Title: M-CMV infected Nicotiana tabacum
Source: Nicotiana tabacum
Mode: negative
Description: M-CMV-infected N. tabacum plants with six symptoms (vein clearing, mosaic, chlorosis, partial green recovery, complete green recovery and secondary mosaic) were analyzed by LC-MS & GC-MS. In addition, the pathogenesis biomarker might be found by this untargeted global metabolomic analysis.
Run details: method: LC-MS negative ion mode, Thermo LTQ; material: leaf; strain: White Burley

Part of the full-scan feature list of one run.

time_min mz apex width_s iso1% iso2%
5.54 552.7 1.6e3 8 - -
5.54 609.3 1.5e3 4 - -
5.54 879.8 1.4e3 3 - -
5.54 524.5 1.3e3 9 - -
5.54 967.4 1.3e3 6 - -
5.54 802.7 1.3e3 4 - -
5.55 766.7 2.2e3 8 - -
5.55 207.3 8.0e2 3 - -
5.56 741.7 4.3e3 2 66 -
5.56 876.8 4.1e3 9 59 -
5.56 600.7 3.4e3 2 - -
5.56 969.3 3.2e3 3 - -
5.56 696.8 3.0e3 6 - -
5.56 822.8 2.7e3 10 - -
5.56 651.4 2.6e3 6 - -
5.56 422.8 2.2e3 3 - -
5.56 815.9 1.9e3 5 - -
5.56 401.6 1.6e3 3 - -
5.56 769.6 1.6e3 6 - -
5.56 326.5 1.4e3 4 - -
5.56 154.2 6.8e2 3 - -
5.56 927.4 3.0e3 11 51 -
5.56 352.7 2.6e3 4 - -
5.56 425.5 2.6e3 4 - -
5.56 704.7 1.5e3 6 - -
5.56 315.1 1.4e3 3 - -
5.56 239.1 1.4e3 13 - -
5.57 922.7 2.8e3 4 - -
5.57 130.1 2.0e3 11 - -
5.57 901.4 1.9e3 3 - -
5.57 931.9 1.8e3 3 - -
5.57 370.4 1.7e3 2 - -
5.57 962.4 1.5e3 4 89 -
5.57 493.5 1.3e3 6 - -
5.57 679.0 1.1e3 3 - -
5.57 606.7 7.8e2 3 - -
5.58 934.7 2.4e3 2 - -
5.58 746.5 1.8e3 4 - -
5.58 933.7 1.8e3 6 - -
5.58 478.6 1.5e3 8 - -
5.58 525.6 1.3e3 3 - -
5.58 521.6 1.2e3 2 - -
5.58 655.9 1.1e3 3 - -
5.58 987.8 1.1e3 6 - -
5.59 321.4 3.7e3 3 - -
5.59 172.3 3.1e3 5 - -
5.59 757.7 3.0e3 3 - -
5.59 134.1 1.9e3 4 - -
5.59 961.5 1.4e3 9 - -
5.59 671.4 1.3e3 4 - -
5.59 386.8 1.2e3 8 - -
5.59 672.6 1.0e3 4 - -
5.59 866.5 8.0e2 9 - -
5.59 627.4 3.2e3 3 - -
5.59 614.5 1.3e3 2 - -
5.59 649.9 1.1e3 3 - -
5.59 391.3 1.0e3 5 - -
5.59 120.0 9.5e2 3 - -
5.60 562.8 3.6e3 3 - -
5.60 313.5 2.9e3 2 - -
5.60 889.1 2.9e3 3 - -
5.60 845.7 2.8e3 12 - -
5.60 844.8 2.7e3 9 - -
5.60 949.4 1.5e3 5 - -
5.60 811.6 1.4e3 10 - -
5.60 162.2 1.4e3 10 - -
5.60 899.6 1.3e3 5 - -
5.60 451.5 1.1e3 11 - -
5.60 251.3 1.1e3 4 - -
5.61 591.6 4.4e3 3 - -
5.61 864.4 3.6e3 3 - -
5.61 843.8 3.0e3 7 - -
5.61 392.6 2.4e3 3 - -
5.61 738.7 2.2e3 7 - -
5.61 667.1 1.6e3 6 - -
5.61 695.8 1.5e3 4 - -
5.61 650.9 1.4e3 9 - -
5.61 564.7 1.2e3 4 - -
5.61 465.6 1.2e3 9 - -
5.61 482.6 9.1e2 3 - -
5.61 398.4 3.8e3 4 - -
5.61 593.2 3.6e3 3 - -
5.61 725.7 2.7e3 9 - -
5.61 740.8 2.5e3 11 - -
5.61 169.1 1.6e3 6 - -
5.61 271.4 1.6e3 9 - -
5.61 141.1 1.5e3 6 - -
5.61 201.3 1.4e3 3 - -
5.61 252.6 9.1e2 3 - -
5.62 588.5 4.5e3 2 - -
5.62 341.5 3.3e3 3 - -
5.62 636.6 3.2e3 4 - -
5.62 737.6 1.7e3 4 - -
5.62 975.8 1.6e3 2 - -
5.62 950.4 1.4e3 6 - -
5.62 633.8 1.4e3 2 - -
5.62 604.6 1.3e3 5 - -
5.62 225.2 1.2e3 4 - -
5.62 605.6 9.2e2 7 - -
5.63 637.5 3.7e3 5 - -
5.63 300.4 3.6e3 2 - -
5.63 537.6 3.0e3 8 - -
5.63 563.6 2.8e3 5 - -
5.63 354.6 2.7e3 2 - -
5.63 437.4 2.3e3 7 - -
5.63 553.6 1.9e3 6 - -
5.63 509.4 1.7e3 2 - -
5.63 919.5 1.4e3 2 - -
5.63 977.2 1.3e3 8 - -
5.63 390.5 1.2e3 3 - -
5.64 727.7 2.9e3 6 67 -
5.64 223.1 2.4e3 6 - -
5.64 787.8 2.3e3 3 - -
5.64 393.3 1.8e3 5 - -
5.64 836.5 1.8e3 7 - -
5.64 705.7 1.4e3 5 - -
5.64 944.4 1.4e3 4 - -
5.64 385.5 1.2e3 3 - -
5.64 521.7 8.1e2 6 - -
5.64 859.7 4.1e3 6 83 -
5.64 830.4 3.0e3 11 - -
5.64 673.7 2.6e3 10 - -
5.64 438.5 1.7e3 9 - -
5.64 610.7 1.5e3 8 - -
5.64 85.0 1.5e3 19 - -
5.64 907.3 9.2e2 4 - -
5.65 847.4 4.1e3 6 - -
5.65 443.4 3.8e3 4 - -
5.65 263.4 3.3e3 4 - -
5.65 794.8 2.8e3 6 - -
5.65 307.5 2.7e3 2 - -
5.65 419.6 2.5e3 8 - -
5.65 806.8 1.6e3 10 - -
5.65 529.6 1.3e3 3 - -
5.65 116.1 1.2e3 15 - -
5.65 891.5 9.7e2 7 - -
5.65 384.6 7.8e2 4 - -
5.66 952.7 3.7e3 8 - -
5.66 726.8 3.2e3 10 - -
5.66 648.9 2.5e3 15 - -
5.66 180.2 2.2e3 6 - -
5.66 520.7 2.2e3 10 - -
5.66 965.6 2.1e3 5 - -
5.66 296.5 1.8e3 2 - -
5.66 987.9 1.5e3 3 - -
5.66 505.7 1.5e3 7 - -
5.66 611.6 1.5e3 4 - -
5.66 683.8 1.4e3 8 - -
5.66 980.3 1.1e3 6 - -
5.67 295.5 4.7e3 2 - -
5.67 291.4 3.3e3 3 - -
5.67 815.6 2.7e3 3 - -
5.67 970.6 2.0e3 7 89 -
5.67 958.5 1.7e3 4 - -
5.67 905.7 1.7e3 4 - -
5.67 723.8 1.5e3 4 - -
5.67 855.5 1.4e3 4 - -
5.67 672.7 1.4e3 5 - -
5.67 441.5 9.8e2 6 - -
5.67 872.4 3.8e3 4 - -
5.67 795.5 3.0e3 7 - -
5.67 420.6 2.9e3 1 - -
5.67 181.1 2.5e3 10 - -
5.67 978.6 2.4e3 3 - -
5.67 633.1 2.4e3 6 - -
5.67 554.7 2.1e3 3 - -
5.67 315.3 1.9e3 3 - -
5.67 797.7 1.9e3 7 - -
5.67 431.4 1.7e3 7 - -
5.67 843.0 1.5e3 3 - -
5.67 977.7 1.4e3 4 - -
5.67 671.7 1.3e3 7 - -
5.67 804.2 1.2e3 3 - -
5.67 812.6 1.2e3 7 - -
5.67 839.8 1.1e3 3 - -
5.67 377.4 1.0e3 5 - -
5.68 134.4 3.9e3 8 - -
5.68 817.6 3.6e3 3 46 -
5.68 406.6 3.5e3 7 - -
5.68 857.0 3.5e3 6 - -
5.68 313.7 3.1e3 4 - -
5.68 846.8 2.8e3 7 - -
5.68 975.6 2.3e3 3 - -
5.68 739.6 2.1e3 9 - -
5.68 376.4 1.9e3 2 - -
5.68 225.2 1.4e3 11 - -
5.68 898.2 1.2e3 5 - -
5.68 211.2 1.2e3 8 - -
5.69 682.8 4.3e3 5 - -
5.69 397.2 3.7e3 4 - -
5.69 974.5 2.1e3 3 - -
5.69 226.3 2.0e3 5 - -
5.69 823.6 2.0e3 3 - -
5.69 969.7 1.8e3 6 - -
5.69 711.7 1.7e3 3 - -
5.69 555.8 1.6e3 3 - -
5.69 671.0 1.3e3 4 - -
5.69 189.2 1.3e3 6 - -
5.69 160.3 1.2e3 5 - -
5.69 607.5 1.1e3 4 - -
5.69 298.4 1.1e3 8 - -
5.69 782.8 9.9e2 3 - -
5.69 756.7 8.6e2 3 - -
5.69 511.5 3.6e3 2 - -
5.69 989.6 2.1e3 7 - -
5.69 667.8 2.0e3 7 - -
5.69 855.1 1.9e3 3 - -
5.69 690.6 1.8e3 2 - -
5.69 705.5 1.7e3 5 - -
5.69 814.7 1.4e3 7 - -
5.69 98.0 1.3e3 13 - -
5.69 964.6 1.3e3 6 - -
5.69 981.6 1.2e3 3 - -
5.69 228.4 1.2e3 4 - -
5.69 547.5 1.1e3 4 - -
5.69 236.3 8.6e2 4 - -
5.70 951.7 3.5e3 5 - -
5.70 966.7 2.1e3 5 - -
5.70 420.9 2.1e3 1 - -
5.70 429.1 1.5e3 6 - -
5.70 999.0 1.5e3 3 - -
5.70 201.3 1.2e3 3 - -
5.70 432.5 1.1e3 5 - -
5.71 127.1 2.3e3 8 - -
5.71 280.6 2.2e3 2 - -
5.71 988.3 2.2e3 4 - -
5.71 801.7 2.1e3 9 - -
5.71 170.1 1.6e3 6 - -
5.71 852.8 1.6e3 4 - -
5.71 786.8 9.6e2 3 - -
5.72 908.8 1.9e3 2 - -
5.72 174.1 1.3e3 4 - -
5.72 437.5 3.7e3 3 - -
5.72 980.9 1.9e3 5 - -
5.72 493.6 1.2e3 10 - -
5.73 666.9 3.7e3 17 - -
5.73 655.6 3.7e3 3 - -
5.73 859.3 3.5e3 3 - -
5.73 526.6 3.2e3 1 - -
5.73 418.5 3.1e3 6 - -
5.73 838.5 2.8e3 5 - -
5.73 264.4 2.4e3 3 - -
5.73 921.7 2.4e3 6 - -
5.73 434.6 2.3e3 2 - -
5.73 265.3 2.2e3 5 - -
5.73 627.2 1.8e3 3 - -
5.73 947.9 1.3e3 3 - -
5.73 999.5 9.7e2 7 - -
5.73 972.5 9.3e2 3 - -
5.73 449.8 5.3e2 3 - -
5.74 363.2 4.1e3 2 - -
5.74 877.8 4.0e3 2 76 -
5.74 443.6 3.4e3 3 - -
5.74 523.5 2.1e3 13 - -
5.74 992.8 1.4e3 4 - -
5.74 535.2 1.0e3 3 - -
5.75 277.5 4.0e3 2 - -
5.75 703.6 3.6e3 3 - -
5.75 704.7 3.1e3 1 - -
5.75 816.7 3.1e3 4 - -
5.75 911.5 3.0e3 4 - -
5.75 591.8 2.6e3 4 - -
5.75 695.4 1.6e3 2 - -
5.75 657.5 1.1e3 6 - -
5.75 462.5 1.1e3 9 - -
5.75 599.5 3.6e3 3 52 -
5.75 233.4 3.5e3 3 - -
5.75 856.4 3.2e3 3 - -
5.75 837.4 2.9e3 6 - -
5.75 308.5 2.6e3 3 - -
5.75 144.3 2.5e3 4 - -
5.75 272.4 2.3e3 2 - -
5.75 725.6 2.2e3 9 - -
5.75 301.1 2.2e3 2 - -
5.75 90.0 1.8e3 3 - -
5.75 132.1 1.6e3 4 - -
5.75 968.7 1.5e3 7 - -
5.76 857.4 4.4e3 4 - -
5.76 106.2 4.0e3 2 - -
5.76 607.1 2.0e3 1 - -
5.76 907.1 1.5e3 4 - -
5.76 342.4 9.6e2 4 - -
5.77 602.3 4.4e3 4 - -
5.77 688.6 2.7e3 4 - -
5.77 538.6 2.3e3 6 - -
5.77 993.8 1.9e3 3 - -
5.77 617.4 1.4e3 2 - -
5.77 381.1 3.9e3 2 - -
5.77 685.0 3.6e3 3 - -
5.77 853.8 3.3e3 4 82 -
5.77 997.7 2.0e3 4 - -
5.77 800.6 2.0e3 5 - -
5.77 890.4 1.9e3 4 - -
5.77 996.7 1.7e3 3 - -
5.77 850.6 1.6e3 4 - -
5.77 435.5 1.2e3 6 - -
5.78 615.5 3.4e3 3 - -
5.78 683.9 2.3e3 10 - -
5.78 408.4 2.1e3 2 - -
5.78 632.8 2.0e3 6 - -
5.78 928.6 1.8e3 3 - -
5.78 407.7 1.6e3 7 - -
5.78 893.2 1.4e3 5 - -
5.78 905.9 1.4e3 5 - -
5.78 564.7 1.3e3 2 - -
5.79 689.4 2.6e3 2 - -
5.79 527.6 1.8e3 3 - -
5.79 901.6 1.5e3 8 - -
5.79 421.5 1.2e3 15 - -
5.80 396.1 4.1e3 2 - -
5.80 394.3 3.5e3 4 - -
5.80 544.4 2.9e3 2 - -
5.80 409.5 2.7e3 6 40 -
5.80 545.5 2.6e3 2 - -
5.80 812.6 2.5e3 3 - -
5.80 425.6 2.4e3 12 - -
5.80 520.6 2.1e3 3 - -
5.80 497.4 2.1e3 3 - -
5.80 650.9 1.6e3 11 - -
5.80 932.7 1.5e3 3 - -
5.80 294.4 1.2e3 5 - -
5.80 311.5 4.2e3 5 - -
5.80 701.6 3.5e3 4 - -
5.80 842.4 3.3e3 7 - -
5.80 681.7 2.8e3 4 - -
5.80 707.7 2.0e3 6 - -
5.80 259.3 1.9e3 4 - -
5.80 539.6 1.4e3 7 - -
5.80 150.1 1.2e3 3 - -
5.80 960.4 1.1e3 4 - -
5.80 611.4 1.0e3 7 - -
5.80 981.6 9.9e2 2 - -
5.80 489.5 9.5e2 7 - -
5.81 861.7 3.5e3 16 - -
5.81 476.6 2.9e3 3 - -
5.81 205.3 2.9e3 3 - -
5.81 836.6 2.8e3 4 - -
5.81 550.6 1.8e3 10 - -
5.81 295.4 1.8e3 12 - -
5.81 987.9 1.7e3 4 - -
5.81 961.4 1.6e3 4 - -
5.81 825.7 1.6e3 4 - -
5.81 424.5 1.4e3 4 - -
5.81 995.5 1.4e3 6 - -
5.81 636.1 1.3e3 3 - -
5.82 619.7 3.6e3 4 - -
5.82 813.7 2.6e3 2 - -
5.82 673.5 2.4e3 5 - -
5.82 734.7 2.3e3 12 - -
5.82 655.6 2.2e3 5 - -
5.82 477.5 2.1e3 6 - -
5.82 735.8 1.9e3 4 - -
5.82 695.6 1.7e3 3 - -
5.82 478.6 1.6e3 2 - -
5.82 985.7 1.6e3 4 - -
5.82 851.7 1.5e3 5 - -
5.83 811.8 3.9e3 6 - -
5.83 733.8 2.9e3 3 - -
5.83 794.7 2.6e3 6 - -
5.83 676.8 2.6e3 5 - -
5.83 316.5 2.2e3 4 - -
5.83 815.6 2.0e3 7 - -
5.83 361.5 1.8e3 4 - -
5.83 563.7 1.7e3 5 - -
5.83 945.5 1.6e3 4 - -
5.83 643.9 1.6e3 4 - -
5.83 971.5 1.5e3 2 - -
5.83 692.5 1.4e3 4 - -
5.83 312.5 1.4e3 4 - -
5.83 612.6 1.3e3 4 - -
5.83 340.6 1.3e3 2 - -
5.83 627.6 1.3e3 3 - -
5.83 784.6 1.2e3 8 - -
5.83 741.4 4.2e3 3 - -
5.83 673.8 2.5e3 5 - -
5.83 265.3 2.2e3 2 - -
5.83 441.2 2.2e3 4 - -
5.83 642.5 1.9e3 4 - -
5.83 482.4 1.8e3 2 - -
5.83 890.4 1.8e3 10 - -
5.83 801.3 1.7e3 5 - -
5.83 700.7 1.7e3 3 - -
5.83 239.2 1.6e3 13 - -
5.83 141.1 1.5e3 18 - -
5.83 929.9 1.5e3 3 - -
5.83 326.7 1.4e3 3 - -
5.83 798.7 1.3e3 5 66 -
5.84 701.8 4.4e3 6 - -
5.84 676.4 3.7e3 4 54 -
5.84 537.5 3.5e3 4 - -
5.84 806.8 3.4e3 4 - -
5.84 755.5 3.4e3 13 - -
5.84 742.8 3.3e3 6 - -
5.84 801.8 3.0e3 6 - -
5.84 951.4 2.3e3 9 - -
5.84 852.7 2.1e3 4 - -
5.84 741.7 2.0e3 4 - -
5.84 865.5 1.9e3 11 - -
5.84 613.3 1.6e3 5 - -
5.84 607.5 1.6e3 11 - -
